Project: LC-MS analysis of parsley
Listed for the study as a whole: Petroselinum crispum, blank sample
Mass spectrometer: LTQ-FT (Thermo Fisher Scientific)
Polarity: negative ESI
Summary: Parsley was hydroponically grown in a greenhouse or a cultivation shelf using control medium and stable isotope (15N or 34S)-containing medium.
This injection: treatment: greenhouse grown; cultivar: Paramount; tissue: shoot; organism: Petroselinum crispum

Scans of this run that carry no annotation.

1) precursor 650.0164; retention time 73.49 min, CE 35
354.002 13
397.013 36
398.035 20
399.026 13
415.187 9
463.519 12
491.078 9
531.148 10
540.473 11
559.650 100
560.488 28
562.308 15
588.813 17
590.131 22
604.940 74
606.059 71
607.140 11
631.955 35

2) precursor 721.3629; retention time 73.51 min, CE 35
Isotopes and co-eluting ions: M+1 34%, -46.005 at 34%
393.026 8
397.129 8
399.088 11
472.086 9
522.143 5
579.676 3
586.933 4
594.915 4
641.299 4
642.824 4
650.857 7
675.152 7
676.678 38
677.295 100
679.115 14
687.235 4
691.388 11
704.323 5

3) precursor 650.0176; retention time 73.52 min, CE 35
251.283 11
397.027 23
398.033 18
415.334 17
492.371 14
497.384 11
516.122 17
543.042 10
559.172 100
560.190 77
589.371 11
603.928 23
604.956 24
606.180 98
607.049 23
631.075 18
632.344 13
635.341 13

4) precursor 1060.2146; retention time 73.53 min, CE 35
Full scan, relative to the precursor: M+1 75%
809.160 100

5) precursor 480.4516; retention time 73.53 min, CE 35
168.813 21
245.239 25
253.223 28
273.038 10
274.063 16
281.003 100
331.013 98
333.178 10
365.651 8
395.684 8
396.377 29
404.318 13
433.200 13
436.220 34
437.258 16
439.338 9
462.257 18
463.049 13

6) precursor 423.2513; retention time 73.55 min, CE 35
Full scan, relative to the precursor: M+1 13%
255.272 100

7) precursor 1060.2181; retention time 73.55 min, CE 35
809.103 100

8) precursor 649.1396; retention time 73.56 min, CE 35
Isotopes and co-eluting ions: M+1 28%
251.221 2
353.074 8
354.082 5
396.993 11
397.965 5
399.975 2
558.507 10
559.239 56
589.193 3
603.956 25
605.185 100
607.428 3
628.918 3
630.031 2
631.410 4

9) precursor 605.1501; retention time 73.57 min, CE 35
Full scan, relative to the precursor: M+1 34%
269.117 100
311.144 5
443.196 5
455.129 2
473.237 34
545.138 33
561.181 12
563.132 70

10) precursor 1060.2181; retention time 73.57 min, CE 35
809.149 78
810.187 100

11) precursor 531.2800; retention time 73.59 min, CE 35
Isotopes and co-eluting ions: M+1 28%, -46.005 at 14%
235.092 2
249.145 85
253.086 16
485.007 100

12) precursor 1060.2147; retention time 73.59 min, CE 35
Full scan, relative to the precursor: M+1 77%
809.144 89
810.187 100

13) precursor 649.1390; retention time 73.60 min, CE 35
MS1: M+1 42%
310.149 2
353.008 3
354.035 3
397.147 12
398.209 6
558.349 7
559.188 47
565.218 4
578.198 2
589.051 3
591.015 3
603.527 3
604.321 15
605.165 100
630.349 2

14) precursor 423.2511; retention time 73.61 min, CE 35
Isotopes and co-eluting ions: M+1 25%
255.229 100

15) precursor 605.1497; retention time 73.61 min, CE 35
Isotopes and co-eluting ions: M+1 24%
268.979 100
310.994 5
443.187 6
455.065 2
473.239 32
545.144 28
561.220 12
563.246 74

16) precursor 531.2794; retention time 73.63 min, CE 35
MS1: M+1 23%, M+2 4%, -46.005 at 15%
249.194 73
253.164 13
281.139 2
485.055 100

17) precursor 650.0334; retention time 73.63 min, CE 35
265.114 15
354.073 16
397.199 55
398.140 39
399.010 29
415.147 16
441.123 11
518.588 12
558.070 34
559.166 100
559.948 79
564.175 20
589.406 13
604.221 36
605.252 86
606.423 60
627.739 20
632.349 14

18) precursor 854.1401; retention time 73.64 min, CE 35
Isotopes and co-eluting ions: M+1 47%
558.087 40
559.196 31
603.081 78
809.184 100

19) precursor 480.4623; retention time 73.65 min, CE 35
153.082 44
168.958 69
219.160 50
226.221 27
230.899 33
245.228 93
262.311 28
280.934 75
331.071 100
353.411 45
362.365 33
392.124 37
392.813 45
433.929 79
436.371 46
461.019 33
462.193 93
463.308 56

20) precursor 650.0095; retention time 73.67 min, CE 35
251.235 14
341.294 11
379.272 10
397.162 48
398.044 28
503.604 10
506.607 12
558.376 43
559.216 100
560.318 95
570.998 10
604.424 54
605.122 66
606.281 93
611.893 10
631.449 19
632.498 26
635.599 12

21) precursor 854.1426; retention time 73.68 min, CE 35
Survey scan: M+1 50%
558.024 42
559.114 37
602.995 77
809.205 100
810.306 3

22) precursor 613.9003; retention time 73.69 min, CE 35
213.126 17
363.115 30
371.442 25
374.169 21
405.441 22
441.315 30
479.447 21
498.272 20
516.521 17
530.128 20
553.211 45
569.338 75
570.476 28
573.785 28
585.435 52
594.046 26
595.386 100
596.253 48

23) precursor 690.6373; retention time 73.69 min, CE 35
291.172 20
385.471 29
439.113 25
447.404 25
469.435 36
479.486 20
531.299 30
551.236 22
589.367 27
605.834 62
606.773 49
644.203 100
646.358 43
647.228 41
659.356 46
666.681 34
670.357 24
672.182 25

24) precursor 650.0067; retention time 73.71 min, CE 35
252.241 10
353.078 19
354.087 15
397.008 11
397.945 38
486.263 7
526.240 13
559.178 100
560.252 68
565.187 7
590.331 6
603.618 22
604.467 22
605.211 46
606.189 58
621.236 7
631.414 6
635.517 10

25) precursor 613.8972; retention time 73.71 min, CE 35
286.294 11
440.829 22
481.069 12
493.449 22
497.292 20
513.040 16
527.144 12
535.765 16
540.929 13
569.302 46
570.445 100
577.189 12
579.072 11
581.264 13
583.364 26
591.806 28
593.779 14
595.345 73

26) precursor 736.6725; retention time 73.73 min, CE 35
269.056 70
407.994 48
473.267 64
484.178 25
557.318 27
564.655 23
581.146 23
587.211 36
605.495 21
647.324 23
656.555 37
677.253 100
690.069 28
692.032 47
705.457 28
707.980 28
718.416 49
719.205 36

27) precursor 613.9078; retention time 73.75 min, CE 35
209.088 22
281.033 17
286.751 16
313.116 14
341.651 25
443.501 17
492.092 21
508.683 20
525.360 17
555.359 24
567.128 90
568.998 48
570.311 100
581.028 16
595.738 55
596.640 38
597.990 14
604.224 18

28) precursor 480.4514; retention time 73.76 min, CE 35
169.150 32
219.140 41
231.122 14
245.014 67
265.158 18
280.999 66
331.123 100
361.141 12
390.748 16
392.989 14
409.836 21
436.295 56
451.833 34
459.031 18
460.281 14
462.013 34
463.171 23
464.366 13

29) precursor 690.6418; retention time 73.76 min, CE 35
312.272 79
329.383 30
361.222 37
420.159 44
522.213 37
557.905 25
567.013 31
577.340 19
581.286 100
606.082 33
606.780 53
607.483 26
619.229 25
628.376 64
643.813 24
646.293 75
660.462 35
672.227 37

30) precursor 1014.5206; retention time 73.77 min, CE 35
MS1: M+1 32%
306.054 100
546.469 2
549.282 4
607.050 5
702.596 2
878.476 13
896.162 3
927.351 3
939.911 3
952.408 26
953.034 3
954.085 3
969.845 2
996.077 15
996.861 5

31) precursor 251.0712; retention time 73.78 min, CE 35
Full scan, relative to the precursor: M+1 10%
149.069 15
181.041 10
206.170 15
207.182 100
208.146 58
209.111 6
222.273 49
223.272 65
233.176 10

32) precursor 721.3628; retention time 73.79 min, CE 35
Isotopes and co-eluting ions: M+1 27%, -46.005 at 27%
391.177 6
397.087 15
409.331 3
415.204 3
468.241 2
469.275 8
470.310 4
483.291 13
484.271 4
593.143 3
641.164 3
663.394 2
672.739 3
674.534 6
675.247 100
677.254 4
697.626 3
703.252 8

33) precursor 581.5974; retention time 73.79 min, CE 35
201.985 11
268.895 35
281.061 100
294.962 10
319.016 32
330.945 78
381.120 32
382.379 13
430.888 18
489.408 13
491.292 28
501.284 17
505.306 11
507.239 50
534.930 15
537.252 65
549.446 11
563.164 56

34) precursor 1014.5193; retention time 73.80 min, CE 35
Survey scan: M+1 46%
288.049 10
306.169 100
470.477 4
588.290 3
683.647 4
707.413 3
778.165 5
880.816 3
891.629 4
952.326 11
996.236 31

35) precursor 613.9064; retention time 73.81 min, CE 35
250.875 33
271.843 34
311.354 28
408.211 32
413.120 37
467.662 60
508.336 32
526.039 38
537.276 49
563.478 57
568.014 28
569.106 100
569.771 74
570.461 73
577.430 38
581.411 41
585.382 32
595.438 80

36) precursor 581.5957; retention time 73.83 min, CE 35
268.983 13
281.144 79
282.023 17
318.903 30
331.208 100
381.038 53
403.465 12
417.483 16
430.878 16
449.289 24
489.593 42
490.508 12
507.265 28
508.474 46
519.468 26
535.438 22
537.310 53
563.487 46

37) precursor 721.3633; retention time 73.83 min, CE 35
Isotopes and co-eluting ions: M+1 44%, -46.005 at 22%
255.225 4
388.990 4
397.265 23
415.334 4
469.252 15
471.004 4
483.352 8
484.305 13
485.424 5
531.045 6
549.967 4
553.423 6
589.093 4
626.613 6
675.154 100
677.442 10
681.154 3
703.472 7

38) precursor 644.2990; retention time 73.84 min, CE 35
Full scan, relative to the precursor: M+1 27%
254.175 15
272.169 76
304.191 3
306.125 7
371.238 12
392.314 3
441.308 4
546.232 3
575.835 2
598.134 7
599.039 5
600.223 100
616.243 2
622.123 3
625.983 3
626.660 4

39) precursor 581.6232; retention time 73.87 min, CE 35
218.995 9
268.973 14
281.074 76
319.102 38
331.002 100
381.214 78
430.414 10
431.119 42
491.562 13
497.826 20
501.578 23
507.220 42
519.493 11
521.492 22
535.157 32
537.270 56
545.923 14
563.355 29

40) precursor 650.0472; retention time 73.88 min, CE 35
251.032 7
398.299 20
399.090 9
412.378 7
459.420 6
480.399 10
507.126 7
545.120 9
551.766 13
558.938 11
560.425 15
577.092 6
591.617 14
604.322 10
605.365 18
606.256 100
607.322 9
631.852 17

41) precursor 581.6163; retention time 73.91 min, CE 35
219.008 15
281.016 73
313.280 23
319.074 30
331.080 100
381.089 67
430.991 47
446.841 17
489.402 26
507.306 46
520.611 18
521.426 39
537.186 44
538.314 19
545.290 28
562.318 12
563.463 24
564.792 19

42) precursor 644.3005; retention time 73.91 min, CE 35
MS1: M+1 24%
254.017 32
259.158 4
272.132 100
306.094 22
348.300 3
351.875 7
371.291 20
380.030 3
390.959 5
392.207 8
546.131 12
582.304 3
598.131 11
600.079 80
625.748 3
626.376 6
627.233 7
642.714 4

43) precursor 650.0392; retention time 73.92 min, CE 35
251.243 10
253.048 10
259.100 13
277.251 7
355.278 12
397.728 14
413.320 7
414.295 29
490.330 10
559.178 10
560.012 26
599.599 14
603.640 54
604.304 41
605.284 63
606.303 100
630.351 10
631.640 30

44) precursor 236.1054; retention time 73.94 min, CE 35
192.165 100
207.163 2
217.078 4
218.152 91

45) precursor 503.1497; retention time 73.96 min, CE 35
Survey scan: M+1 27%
251.125 32
299.149 56
322.933 20
331.276 19
355.036 33
399.235 20
415.227 27
416.295 22
457.306 52
458.917 88
465.238 18
467.422 44
474.503 31
475.207 18
484.408 40
485.379 100
488.106 25
489.143 48

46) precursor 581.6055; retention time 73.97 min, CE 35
169.199 39
218.805 8
268.953 8
281.088 56
318.968 10
331.025 100
381.055 43
447.039 10
455.281 9
489.289 21
490.966 10
507.256 53
521.439 13
534.838 37
535.520 14
537.242 29
545.234 22
563.300 28

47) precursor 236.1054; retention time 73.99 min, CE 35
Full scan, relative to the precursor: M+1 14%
192.095 100
207.148 2
218.013 90

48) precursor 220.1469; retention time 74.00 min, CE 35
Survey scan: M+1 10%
205.104 100

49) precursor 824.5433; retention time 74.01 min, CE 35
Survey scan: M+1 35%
739.844 2
763.820 4
764.454 100

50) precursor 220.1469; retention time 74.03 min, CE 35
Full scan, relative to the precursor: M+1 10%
205.107 100

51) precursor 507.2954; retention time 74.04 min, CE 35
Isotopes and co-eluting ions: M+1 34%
145.071 3
415.372 49
433.309 100

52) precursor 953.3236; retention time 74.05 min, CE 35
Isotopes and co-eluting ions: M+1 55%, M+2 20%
341.176 8
357.155 10
455.197 6
597.296 25
755.018 9
756.431 10
757.315 100
759.456 12
777.283 52
806.173 14
811.129 8
823.765 6
834.630 21
866.560 59
892.250 11
893.495 26
905.173 28
935.234 19

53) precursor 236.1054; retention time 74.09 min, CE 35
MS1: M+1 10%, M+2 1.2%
192.087 17
193.152 100
218.159 14
219.095 53

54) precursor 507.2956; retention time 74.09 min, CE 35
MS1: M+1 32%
145.036 5
279.287 4
415.374 51
433.248 100
463.532 2

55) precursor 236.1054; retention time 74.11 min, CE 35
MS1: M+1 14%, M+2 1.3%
192.146 21
193.077 100
218.053 23
219.170 58

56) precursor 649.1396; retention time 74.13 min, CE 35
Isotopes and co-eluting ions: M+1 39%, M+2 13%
257.257 2
277.146 3
354.349 2
399.141 3
404.159 4
413.063 3
563.335 4
605.194 100
629.262 4
631.207 4

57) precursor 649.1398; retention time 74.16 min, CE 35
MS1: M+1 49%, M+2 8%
293.362 3
404.206 3
412.396 3
557.235 3
558.416 4
605.203 100
631.270 6

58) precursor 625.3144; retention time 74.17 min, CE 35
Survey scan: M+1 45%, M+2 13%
220.174 15
221.230 59
236.042 100
237.199 4
274.080 3
275.340 9
293.186 89
331.136 3
403.125 2
449.674 3
581.044 3
593.475 3
604.956 2
606.631 4
607.366 3

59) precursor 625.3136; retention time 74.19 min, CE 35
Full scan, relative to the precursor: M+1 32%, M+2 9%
220.167 15
221.240 77
236.181 100
275.152 10
293.087 87
331.108 5
373.160 3
453.485 3
607.016 10

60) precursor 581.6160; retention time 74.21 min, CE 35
168.973 11
219.056 25
268.863 23
281.137 55
319.012 31
331.010 97
380.937 100
404.479 13
411.946 12
477.546 21
491.446 20
493.533 16
507.423 31
520.967 13
535.392 13
538.372 12
540.110 17
563.318 31

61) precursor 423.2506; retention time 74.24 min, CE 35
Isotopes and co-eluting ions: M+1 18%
255.252 100
320.097 3
377.032 25

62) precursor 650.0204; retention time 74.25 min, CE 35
236.162 12
272.295 9
293.255 9
323.380 10
339.154 21
356.006 15
375.168 12
405.382 9
414.106 9
430.054 17
559.277 23
589.341 24
603.428 17
604.305 9
605.289 59
606.178 100
607.201 16
611.200 14

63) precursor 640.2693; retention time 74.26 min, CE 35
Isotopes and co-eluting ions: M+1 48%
273.157 3
290.974 3
292.089 4
304.221 5
319.984 5
330.134 78
348.119 44
363.947 4
376.028 35
391.378 4
419.982 100
578.219 5
583.304 5
596.393 3
622.260 3

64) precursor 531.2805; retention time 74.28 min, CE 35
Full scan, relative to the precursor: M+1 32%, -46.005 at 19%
249.256 58
253.100 11
269.095 2
280.960 4
331.081 3
441.289 2
485.045 100
496.433 2
513.534 4

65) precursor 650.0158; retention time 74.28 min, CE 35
355.346 16
357.330 11
358.269 13
367.088 18
409.057 17
429.791 42
457.353 28
517.884 12
538.315 11
576.300 49
581.870 15
589.015 60
590.121 14
604.238 24
605.405 92
606.271 100
609.999 14
631.823 75

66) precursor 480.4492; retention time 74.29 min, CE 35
253.148 37
260.028 42
281.118 51
331.076 46
349.960 49
357.372 27
379.365 31
392.044 37
393.486 25
417.969 22
420.209 22
434.347 33
436.248 48
436.916 20
442.368 42
448.279 27
462.122 100
463.516 32

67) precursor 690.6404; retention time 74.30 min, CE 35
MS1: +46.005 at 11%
236.036 9
339.268 19
395.163 22
396.018 15
397.375 9
399.108 13
404.155 8
491.033 8
586.221 8
606.532 33
616.105 9
627.282 15
634.557 20
644.260 100
648.140 8
651.024 14
671.154 10
672.504 8

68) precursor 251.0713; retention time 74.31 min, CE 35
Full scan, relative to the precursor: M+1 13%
149.050 15
168.965 8
174.065 7
178.982 22
195.086 7
206.095 22
207.039 100
208.139 81
209.247 24
222.085 40
223.189 96
233.251 15
236.103 9

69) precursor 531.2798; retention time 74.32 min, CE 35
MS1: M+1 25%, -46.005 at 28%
235.124 3
249.162 87
253.116 18
269.022 2
281.088 4
331.065 3
484.338 6
485.131 100
513.067 4

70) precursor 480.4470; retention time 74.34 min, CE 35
169.038 38
219.010 65
240.106 21
245.101 42
280.951 96
331.064 100
348.116 23
374.175 33
392.023 95
419.777 26
421.948 54
434.206 34
436.254 32
440.238 34
446.532 29
450.651 37
462.278 54
463.329 39

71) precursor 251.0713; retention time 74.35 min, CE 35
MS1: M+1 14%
173.989 8
194.119 7
205.778 20
207.069 100
208.095 82
209.139 15
222.089 74
223.084 98
233.220 16
234.921 11
236.173 11

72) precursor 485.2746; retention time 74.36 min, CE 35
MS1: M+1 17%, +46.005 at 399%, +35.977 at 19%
235.048 3
249.176 100
253.100 15
441.113 3
467.150 7
469.354 6
470.395 4

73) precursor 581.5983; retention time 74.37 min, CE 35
169.020 8
219.170 33
269.004 14
281.016 94
319.098 32
331.076 100
332.205 9
353.390 7
381.073 70
383.137 7
431.098 34
436.982 9
489.510 12
521.216 12
535.408 14
537.261 37
538.492 10
563.398 52

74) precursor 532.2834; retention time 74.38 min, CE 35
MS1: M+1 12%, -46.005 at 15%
249.192 24
250.270 51
253.087 11
254.005 3
403.315 9
485.516 20
486.201 100
514.482 5
